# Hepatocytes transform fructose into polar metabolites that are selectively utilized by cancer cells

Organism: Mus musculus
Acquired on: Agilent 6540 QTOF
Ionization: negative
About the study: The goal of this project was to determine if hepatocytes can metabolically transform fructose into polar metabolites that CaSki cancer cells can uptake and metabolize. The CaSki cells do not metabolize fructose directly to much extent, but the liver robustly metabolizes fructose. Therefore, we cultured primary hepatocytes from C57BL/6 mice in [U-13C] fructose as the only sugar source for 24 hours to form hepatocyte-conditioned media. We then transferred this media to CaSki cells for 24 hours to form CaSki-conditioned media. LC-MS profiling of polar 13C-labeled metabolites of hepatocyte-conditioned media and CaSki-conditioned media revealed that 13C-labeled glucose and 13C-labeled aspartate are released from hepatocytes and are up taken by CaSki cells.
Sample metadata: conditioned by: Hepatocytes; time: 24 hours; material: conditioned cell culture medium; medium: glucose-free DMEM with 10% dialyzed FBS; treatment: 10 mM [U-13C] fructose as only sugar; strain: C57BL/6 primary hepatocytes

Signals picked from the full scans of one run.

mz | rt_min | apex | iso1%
792.242 | 21.69 | 1.3e3 | -
966.336 | 21.69 | 7.0e2 | -
461.895 | 21.69 | 6.2e2 | -
1016.678 | 21.69 | 5.9e2 | -
1056.653 | 21.71 | 9.7e2 | -
203.988 | 21.71 | 7.2e2 | -
416.845 | 21.71 | 7.1e2 | -
746.757 | 21.71 | 6.8e2 | -
121.999 | 21.71 | 6.7e2 | -
707.777 | 21.72 | 7.3e2 | -
1248.850 | 21.72 | 6.7e2 | -
1162.617 | 21.72 | 6.5e2 | -
196.869 | 21.72 | 6.3e2 | -
346.877 | 21.74 | 1.0e3 | -
1076.650 | 21.74 | 6.6e2 | -
364.881 | 21.76 | 1.0e3 | -
1275.081 | 21.76 | 6.5e2 | -
1078.657 | 21.76 | 6.4e2 | -
536.822 | 21.76 | 6.0e2 | -
931.345 | 21.77 | 6.8e2 | -
982.014 | 21.79 | 8.1e2 | -
873.719 | 21.79 | 7.2e2 | -
116.958 | 21.79 | 7.0e2 | -
898.703 | 21.79 | 6.4e2 | -
866.720 | 21.79 | 6.0e2 | -
1222.097 | 21.81 | 6.0e2 | -
494.978 | 21.82 | 6.2e2 | -
719.776 | 21.84 | 1.1e3 | -
196.940 | 21.84 | 9.1e2 | -
1014.998 | 21.84 | 7.6e2 | -
449.861 | 21.86 | 6.5e2 | -
